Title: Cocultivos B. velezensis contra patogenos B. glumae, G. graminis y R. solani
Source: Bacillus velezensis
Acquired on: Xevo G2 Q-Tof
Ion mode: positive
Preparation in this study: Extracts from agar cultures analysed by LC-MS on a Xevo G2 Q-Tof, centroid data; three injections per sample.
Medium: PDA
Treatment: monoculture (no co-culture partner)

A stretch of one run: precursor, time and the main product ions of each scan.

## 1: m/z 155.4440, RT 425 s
(91.058,136)
(115.058,1000)
(116.067,115)
(127.059,124)
(134.057,114)
(141.075,144)
(142.066,343)
(142.086,321)
(143.077,713)
(144.083,240)

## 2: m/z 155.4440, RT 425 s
(91.056,145)
(115.059,1000)
(116.061,348)
(127.057,102)
(128.048,95)
(128.066,59)
(130.073,75)
(142.070,265)
(143.078,623)
(144.082,166)

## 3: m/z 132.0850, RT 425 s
(63.929,62)
(77.043,105)
(89.040,305)
(90.050,288)
(102.037,95)
(104.055,50)
(115.058,138)
(117.063,1000)
(118.062,170)
(130.072,221)

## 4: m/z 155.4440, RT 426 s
(91.058,619)
(115.058,1000)
(115.067,322)
(116.062,369)
(117.061,230)
(127.059,165)
(141.073,127)
(142.068,225)
(143.079,801)
(144.087,288)

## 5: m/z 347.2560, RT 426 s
(118.067,74)
(132.084,294)
(144.085,96)
(145.092,68)
(158.101,141)
(159.107,103)
(174.132,1000)
(175.135,110)
(317.206,68)
(347.255,117)

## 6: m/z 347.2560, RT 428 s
(118.068,73)
(132.085,305)
(144.085,90)
(145.093,58)
(158.101,111)
(159.108,85)
(174.132,1000)
(175.136,125)
(317.207,67)
(347.255,104)

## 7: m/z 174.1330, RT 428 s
(91.057,386)
(117.061,501)
(118.067,200)
(130.069,666)
(131.074,167)
(132.082,200)
(144.084,1000)
(145.091,170)
(158.100,504)
(159.107,179)

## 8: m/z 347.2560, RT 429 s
(118.069,69)
(132.085,241)
(144.085,105)
(145.091,58)
(158.102,129)
(159.108,79)
(174.132,1000)
(175.135,105)
(317.209,75)
(347.257,98)

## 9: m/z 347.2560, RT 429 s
(118.065,61)
(132.085,313)
(144.086,82)
(145.094,70)
(158.098,89)
(159.108,86)
(174.132,1000)
(175.135,98)
(317.206,103)
(347.258,90)

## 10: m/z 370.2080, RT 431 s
(121.034,105)
(149.028,1000)
(150.030,69)
(183.071,63)
(211.068,75)
(212.076,149)
(238.055,230)
(239.062,46)
(240.071,149)

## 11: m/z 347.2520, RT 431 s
(117.063,63)
(118.069,90)
(132.083,228)
(144.085,78)
(145.092,67)
(158.101,117)
(159.108,76)
(174.132,1000)
(175.137,78)
(347.255,73)

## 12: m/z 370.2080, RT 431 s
(121.031,104)
(149.028,1000)
(150.031,66)
(211.068,61)
(212.077,134)
(238.054,222)
(239.059,52)
(240.071,121)

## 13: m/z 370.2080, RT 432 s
(121.031,87)
(149.028,1000)
(150.031,46)
(211.067,64)
(212.076,153)
(238.055,230)
(240.071,127)

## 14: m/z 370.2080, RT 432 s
(121.031,69)
(149.028,1000)
(150.030,71)
(211.067,83)
(212.076,130)
(238.056,271)
(240.071,143)

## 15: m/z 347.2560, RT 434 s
(118.069,73)
(132.085,247)
(144.085,93)
(145.091,66)
(158.101,124)
(159.108,83)
(174.132,1000)
(175.135,86)
(317.207,64)
(347.255,73)

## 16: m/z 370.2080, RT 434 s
(121.031,91)
(149.027,1000)
(150.030,74)
(211.067,107)
(212.076,172)
(222.061,41)
(238.055,186)
(239.062,41)
(240.071,203)

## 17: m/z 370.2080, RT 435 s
(121.032,101)
(149.028,1000)
(150.032,66)
(211.073,74)
(212.078,147)
(213.072,44)
(238.055,312)
(239.057,79)
(240.069,193)

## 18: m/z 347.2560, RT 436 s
(118.068,78)
(132.085,308)
(144.085,118)
(145.092,68)
(158.100,121)
(159.107,101)
(174.133,1000)
(175.135,96)
(317.207,84)
(347.255,117)

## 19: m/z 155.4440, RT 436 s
(91.058,345)
(114.045,152)
(115.057,960)
(116.062,396)
(127.054,192)
(128.062,179)
(130.069,173)
(142.071,300)
(143.076,1000)
(144.086,222)

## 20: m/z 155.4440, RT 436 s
(89.044,203)
(91.056,221)
(115.058,1000)
(117.060,93)
(127.057,137)
(128.055,174)
(139.050,118)
(141.076,182)
(143.074,982)
(144.085,213)

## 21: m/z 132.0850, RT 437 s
(77.044,69)
(89.043,277)
(90.048,286)
(91.058,182)
(103.058,52)
(105.067,51)
(115.056,111)
(117.061,1000)
(118.064,79)
(130.068,320)

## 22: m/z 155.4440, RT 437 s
(89.042,135)
(91.059,259)
(115.057,1000)
(116.064,107)
(117.058,128)
(127.055,178)
(128.062,253)
(142.069,152)
(143.077,844)
(144.083,406)

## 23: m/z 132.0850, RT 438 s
(77.041,165)
(89.043,559)
(90.050,346)
(91.057,130)
(103.059,105)
(105.071,106)
(115.060,228)
(117.059,1000)
(119.069,200)
(130.070,315)

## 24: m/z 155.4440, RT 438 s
(91.058,221)
(115.058,985)
(116.062,244)
(127.059,278)
(128.050,138)
(130.070,168)
(140.052,128)
(142.072,340)
(143.077,1000)
(144.089,252)

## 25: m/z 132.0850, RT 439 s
(89.041,237)
(90.050,333)
(91.056,342)
(98.962,80)
(103.058,58)
(105.076,66)
(115.059,60)
(117.060,1000)
(124.972,58)
(130.067,175)

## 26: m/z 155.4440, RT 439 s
(77.042,77)
(91.058,499)
(115.058,1000)
(116.066,129)
(117.059,89)
(127.060,122)
(129.070,233)
(142.071,139)
(143.076,538)
(144.080,215)

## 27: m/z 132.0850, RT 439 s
(78.042,84)
(79.058,80)
(89.036,136)
(89.044,508)
(90.048,683)
(91.057,168)
(117.060,1000)
(118.068,152)
(130.068,377)
(132.088,82)

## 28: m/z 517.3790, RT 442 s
(132.084,65)
(174.132,727)
(517.381,1000)

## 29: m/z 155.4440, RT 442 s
(91.061,408)
(103.057,122)
(115.058,631)
(116.052,167)
(117.061,112)
(127.059,170)
(128.065,117)
(142.071,158)
(143.076,1000)
(144.081,115)

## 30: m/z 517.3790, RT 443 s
(132.085,23)
(159.110,9)
(174.132,198)
(517.378,1000)

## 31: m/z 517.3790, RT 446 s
(132.083,29)
(174.133,164)
(517.380,1000)

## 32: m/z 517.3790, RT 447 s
(132.086,19)
(159.105,17)
(174.132,260)
(245.874,15)
(348.258,12)
(356.101,14)
(476.799,13)
(479.756,13)
(500.100,15)
(517.380,1000)

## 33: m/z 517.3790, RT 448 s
(88.028,22)
(132.086,29)
(159.106,21)
(174.131,330)
(215.165,14)
(239.097,26)
(430.080,26)
(517.381,1000)

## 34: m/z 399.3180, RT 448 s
(82.073,27)
(88.021,38)
(184.079,25)
(215.176,26)
(317.210,109)
(318.211,51)
(333.234,51)
(351.657,35)
(387.302,39)
(399.314,1000)

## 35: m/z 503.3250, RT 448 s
(116.065,92)
(132.080,106)
(174.129,178)
(215.176,159)
(291.196,664)
(292.201,104)
(333.195,69)
(346.224,95)
(389.257,247)
(503.321,1000)

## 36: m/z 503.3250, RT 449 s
(105.074,117)
(152.076,121)
(158.098,117)
(214.158,146)
(215.163,156)
(249.140,119)
(291.189,1000)
(333.187,117)
(390.246,123)
(503.329,361)

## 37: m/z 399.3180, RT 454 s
(91.060,54)
(95.088,77)
(109.104,106)
(135.051,57)
(139.042,54)
(174.141,125)
(186.896,148)
(196.090,57)
(253.170,66)
(399.321,1000)

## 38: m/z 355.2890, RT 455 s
(88.024,537)
(97.051,40)
(116.056,1000)
(191.121,42)
(209.954,46)
(355.290,125)

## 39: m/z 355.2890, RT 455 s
(85.051,65)
(88.026,432)
(116.055,1000)
(120.880,48)
(137.099,48)
(202.096,54)
(229.960,48)
(278.892,59)
(331.227,41)
(355.287,198)

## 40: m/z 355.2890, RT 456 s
(81.072,69)
(88.025,595)
(116.057,1000)
(137.101,45)
(140.059,46)
(269.055,53)
(300.265,43)

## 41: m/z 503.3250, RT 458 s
(248.116,36)
(389.254,617)
(390.231,44)
(390.253,39)
(441.324,53)
(459.338,58)
(460.332,41)
(485.319,46)
(494.722,76)
(503.320,1000)

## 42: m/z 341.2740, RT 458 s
(135.088,45)
(153.077,64)
(170.091,49)
(202.086,59)
(210.225,42)
(217.110,60)
(228.912,49)
(240.230,44)
(321.168,42)
(341.275,1000)

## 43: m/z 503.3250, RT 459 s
(165.056,44)
(389.253,717)
(390.262,129)
(503.323,1000)

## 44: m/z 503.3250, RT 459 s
(165.056,33)
(389.254,435)
(390.256,83)
(441.324,40)
(442.324,46)
(459.319,28)
(459.340,21)
(460.333,27)
(486.320,22)
(503.326,1000)

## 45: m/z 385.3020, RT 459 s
(132.075,39)
(158.104,25)
(198.135,44)
(199.140,77)
(214.164,125)
(216.190,20)
(357.235,68)
(358.242,26)
(371.257,19)
(385.301,1000)

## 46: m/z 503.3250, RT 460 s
(88.026,31)
(116.050,30)
(165.056,20)
(272.149,19)
(389.253,357)
(390.255,88)
(459.331,61)
(485.306,30)
(501.553,20)
(503.323,1000)

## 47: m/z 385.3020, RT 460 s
(86.105,27)
(95.090,32)
(184.116,135)
(198.130,35)
(199.142,115)
(214.172,62)
(215.178,37)
(344.228,23)
(357.238,51)
(385.298,1000)

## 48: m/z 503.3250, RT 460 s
(196.040,23)
(201.088,27)
(389.250,569)
(390.255,159)
(441.327,27)
(459.330,60)
(460.339,34)
(485.306,48)
(503.322,1000)

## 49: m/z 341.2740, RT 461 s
(91.943,68)
(107.094,61)
(153.083,50)
(156.104,66)
(158.102,78)
(159.105,50)
(199.142,52)
(240.242,59)
(288.251,59)
(341.273,1000)

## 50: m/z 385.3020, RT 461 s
(86.099,195)
(136.069,54)
(174.140,67)
(198.126,121)
(199.141,135)
(214.167,154)
(236.241,42)
(357.248,125)
(371.230,46)
(385.300,1000)

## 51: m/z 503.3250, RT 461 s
(88.023,27)
(116.055,92)
(119.084,25)
(133.104,28)
(389.254,511)
(390.259,100)
(459.344,23)
(485.308,40)
(503.324,1000)

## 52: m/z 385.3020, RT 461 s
(109.073,28)
(158.102,37)
(199.145,154)
(214.163,146)
(247.787,38)
(315.047,52)
(331.239,32)
(354.313,43)
(358.236,30)
(385.298,1000)

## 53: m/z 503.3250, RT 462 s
(165.052,20)
(389.251,465)
(390.257,96)
(391.265,27)
(441.316,26)
(459.340,91)
(460.337,41)
(485.306,50)
(503.321,1000)

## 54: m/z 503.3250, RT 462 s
(116.056,59)
(144.125,27)
(228.932,31)
(389.252,403)
(389.338,32)
(390.250,201)
(391.248,37)
(441.329,89)
(459.351,28)
(503.325,1000)

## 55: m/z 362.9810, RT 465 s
(59.992,60)
(88.025,1000)
(89.027,153)
(90.021,192)
(116.056,952)
(117.060,238)
(118.053,206)

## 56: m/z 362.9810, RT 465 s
(59.995,45)
(88.025,1000)
(89.027,130)
(90.022,221)
(116.057,820)
(117.058,247)
(118.052,211)

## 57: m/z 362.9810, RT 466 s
(88.025,1000)
(89.026,86)
(90.021,146)
(116.057,819)
(117.059,180)
(118.052,231)

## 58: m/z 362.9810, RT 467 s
(59.995,90)
(88.025,1000)
(89.027,131)
(90.021,171)
(116.056,986)
(117.059,218)
(118.053,256)

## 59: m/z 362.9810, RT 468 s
(59.994,55)
(88.025,1000)
(89.028,85)
(90.020,232)
(116.056,884)
(117.059,201)
(118.053,192)

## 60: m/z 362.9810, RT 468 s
(59.995,50)
(88.025,1000)
(89.029,140)
(90.020,282)
(116.056,899)
(117.060,254)
(118.052,283)

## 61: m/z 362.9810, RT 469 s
(59.993,81)
(88.025,654)
(89.025,194)
(90.020,195)
(116.057,1000)
(117.061,258)
(118.054,213)

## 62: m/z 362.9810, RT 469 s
(59.992,54)
(88.025,913)
(89.027,74)
(90.021,247)
(116.055,1000)
(117.058,228)
(118.052,218)
(119.058,56)
(171.948,59)

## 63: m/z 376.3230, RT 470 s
(158.101,953)
(159.102,121)
(174.133,85)
(185.127,174)
(238.161,87)
(301.176,159)
(315.197,84)
(331.224,1000)
(332.231,214)
(346.242,104)

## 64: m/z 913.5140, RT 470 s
(156.079,12)
(199.097,25)
(214.121,11)
(287.155,20)
(375.209,10)
(391.198,13)
(435.223,9)
(463.263,21)
(479.261,10)
(913.522,1000)

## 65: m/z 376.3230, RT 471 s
(158.099,776)
(159.103,89)
(160.114,79)
(185.125,103)
(223.144,78)
(301.179,124)
(315.194,118)
(331.223,1000)
(332.222,177)
(333.212,92)

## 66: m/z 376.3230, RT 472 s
(144.092,83)
(157.105,72)
(158.101,1000)
(159.101,226)
(301.174,98)
(302.180,88)
(315.186,198)
(316.199,129)
(331.224,707)
(332.225,265)

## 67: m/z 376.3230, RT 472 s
(88.021,80)
(158.101,684)
(159.103,73)
(174.087,71)
(200.152,78)
(301.168,131)
(301.194,80)
(331.228,1000)
(332.227,340)
(333.222,183)

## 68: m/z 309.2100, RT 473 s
(118.080,85)
(135.047,563)
(146.078,195)
(161.099,859)
(162.100,123)
(179.130,88)
(209.880,1000)
(210.885,189)
(227.889,179)
(229.078,107)

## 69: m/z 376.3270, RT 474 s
(158.099,1000)
(159.105,292)
(174.126,110)
(186.131,112)
(195.988,184)
(208.116,136)
(316.202,155)
(317.199,144)
(331.227,989)
(332.228,259)

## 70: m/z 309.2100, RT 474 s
(115.055,140)
(118.077,195)
(133.072,66)
(135.048,1000)
(146.077,196)
(161.102,975)
(209.877,947)
(210.884,69)
(227.886,168)
(228.893,106)

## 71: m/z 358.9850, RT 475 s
(88.026,779)
(107.085,46)
(116.056,1000)
(117.060,101)
(119.090,47)
(149.128,52)

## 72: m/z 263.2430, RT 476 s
(67.059,182)
(77.040,474)
(79.056,343)
(81.074,1000)
(91.059,385)
(92.060,162)
(95.089,775)
(96.094,166)
(105.073,628)
(132.081,176)

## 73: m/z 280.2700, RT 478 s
(67.057,296)
(79.057,354)
(81.072,892)
(91.056,511)
(93.074,317)
(95.089,1000)
(105.075,255)
(109.104,356)
(119.090,193)
(133.104,273)

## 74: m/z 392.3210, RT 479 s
(167.999,1000)
(184.071,133)
(207.007,184)
(219.017,109)
(262.184,97)
(290.983,109)
(291.006,245)
(292.010,131)
(319.241,114)
(376.102,706)

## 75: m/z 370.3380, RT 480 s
(70.070,104)
(81.069,56)
(88.079,733)
(93.074,85)
(95.089,48)
(106.089,1000)
(309.290,49)
(352.337,64)

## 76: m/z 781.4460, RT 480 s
(155.073,26)
(156.078,29)
(169.084,24)
(171.068,51)
(200.107,20)
(215.095,22)
(243.127,44)
(271.156,20)
(331.180,39)
(781.441,1000)

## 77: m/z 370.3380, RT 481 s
(70.067,123)
(83.089,46)
(88.079,609)
(91.059,56)
(93.073,72)
(97.063,63)
(106.090,1000)
(107.087,66)
(177.136,76)
(352.329,92)

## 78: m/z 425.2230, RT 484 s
(139.005,191)
(207.069,698)
(265.775,207)
(281.141,767)
(281.256,157)
(327.144,214)
(365.199,1000)
(366.203,192)
(369.170,107)
(425.223,344)

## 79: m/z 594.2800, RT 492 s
(109.103,95)
(121.103,118)
(123.118,183)
(147.127,102)
(153.058,1000)
(173.137,113)
(175.157,112)
(187.153,190)
(257.234,178)
(275.152,107)

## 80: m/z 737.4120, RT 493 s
(111.044,37)
(142.064,55)
(155.071,57)
(186.095,27)
(199.100,93)
(200.107,38)
(215.090,66)
(271.146,25)
(287.148,49)
(737.413,1000)

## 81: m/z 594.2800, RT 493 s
(93.074,187)
(109.106,226)
(119.086,215)
(121.105,160)
(153.058,1000)
(167.999,160)
(175.151,191)
(189.170,171)
(191.075,136)
(257.233,271)

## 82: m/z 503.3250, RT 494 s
(135.120,158)
(162.983,185)
(291.198,206)
(323.073,196)
(354.199,143)
(389.255,399)
(441.319,181)
(459.329,265)
(485.314,334)
(503.322,1000)

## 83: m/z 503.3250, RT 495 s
(174.132,83)
(291.200,267)
(389.254,276)
(390.256,212)
(441.298,60)
(441.321,110)
(459.322,85)
(460.326,64)
(485.305,99)
(503.322,1000)

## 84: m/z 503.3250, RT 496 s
(200.147,153)
(267.098,339)
(291.191,839)
(309.190,253)
(389.250,1000)
(441.319,798)
(442.322,514)
(459.330,573)
(485.307,127)
(486.308,241)

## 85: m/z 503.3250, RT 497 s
(129.074,66)
(137.058,71)
(149.062,86)
(389.250,416)
(441.320,215)
(442.318,109)
(443.293,78)
(459.332,232)
(486.318,93)
(503.322,1000)

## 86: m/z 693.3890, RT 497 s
(111.043,56)
(112.052,34)
(142.064,93)
(155.073,117)
(171.067,44)
(174.131,30)
(200.108,27)
(243.126,104)
(259.122,55)
(693.387,1000)

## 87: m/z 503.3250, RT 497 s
(236.029,115)
(251.002,132)
(291.190,343)
(389.251,871)
(441.318,222)
(442.324,239)
(459.330,411)
(485.311,110)
(486.320,189)
(503.318,1000)

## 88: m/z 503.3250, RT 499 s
(105.074,175)
(174.133,108)
(210.097,103)
(260.148,209)
(274.175,149)
(389.247,555)
(441.313,117)
(459.324,175)
(485.319,110)
(503.327,1000)

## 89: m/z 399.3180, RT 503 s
(88.082,77)
(137.032,109)
(166.070,56)
(172.112,56)
(174.126,78)
(188.146,70)
(199.152,56)
(264.276,82)
(312.182,75)
(399.315,1000)

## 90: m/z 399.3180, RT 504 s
(81.041,42)
(113.098,43)
(192.871,107)
(198.139,91)
(218.119,61)
(249.148,45)
(253.989,43)
(291.189,68)
(385.279,61)
(399.316,1000)

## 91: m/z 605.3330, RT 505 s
(112.055,92)
(142.054,82)
(142.065,130)
(155.074,120)
(395.205,76)
(409.203,87)
(413.201,98)
(414.210,102)
(485.240,135)
(605.337,1000)

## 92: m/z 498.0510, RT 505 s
(328.903,192)
(330.898,170)
(368.922,193)
(370.916,141)
(454.022,1000)
(455.022,167)
(456.022,574)
(480.038,670)
(481.034,107)
(482.035,436)

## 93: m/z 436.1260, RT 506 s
(141.983,240)
(252.962,197)
(266.980,163)
(292.979,471)
(293.986,185)
(305.989,252)
(350.086,232)
(376.068,1000)
(392.102,909)
(393.103,340)

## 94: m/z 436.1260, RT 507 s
(252.959,163)
(292.980,479)
(293.987,163)
(305.989,334)
(350.091,138)
(376.067,1000)
(377.067,117)
(392.103,874)
(393.100,117)
(394.097,123)

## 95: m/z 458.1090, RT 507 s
(97.069,83)
(121.104,79)
(148.085,127)
(151.120,61)
(180.071,94)
(211.078,61)
(414.085,1000)
(416.074,109)
(443.108,71)
(458.107,155)

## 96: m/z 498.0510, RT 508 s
(328.901,159)
(368.917,180)
(454.021,1000)
(455.020,178)
(456.020,439)
(457.025,87)
(480.038,391)
(481.037,183)
(482.034,272)
(483.040,123)

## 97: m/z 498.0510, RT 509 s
(326.909,102)
(328.895,188)
(368.922,142)
(369.928,117)
(454.022,1000)
(455.018,224)
(456.021,467)
(480.041,621)
(481.037,221)
(482.038,334)

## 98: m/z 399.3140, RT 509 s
(86.108,34)
(95.084,32)
(173.084,30)
(191.181,37)
(199.136,36)
(217.111,34)
(217.125,34)
(287.173,40)
(354.180,31)
(399.315,1000)

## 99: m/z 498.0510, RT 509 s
(259.002,170)
(322.917,124)
(328.901,216)
(360.945,155)
(454.022,1000)
(455.021,234)
(456.018,363)
(480.044,633)
(482.037,351)
(498.055,161)

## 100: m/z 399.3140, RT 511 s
(81.076,67)
(120.086,155)
(159.080,95)
(173.085,119)
(174.136,73)
(214.159,106)
(292.301,101)
(306.010,194)
(342.060,144)
(399.315,1000)
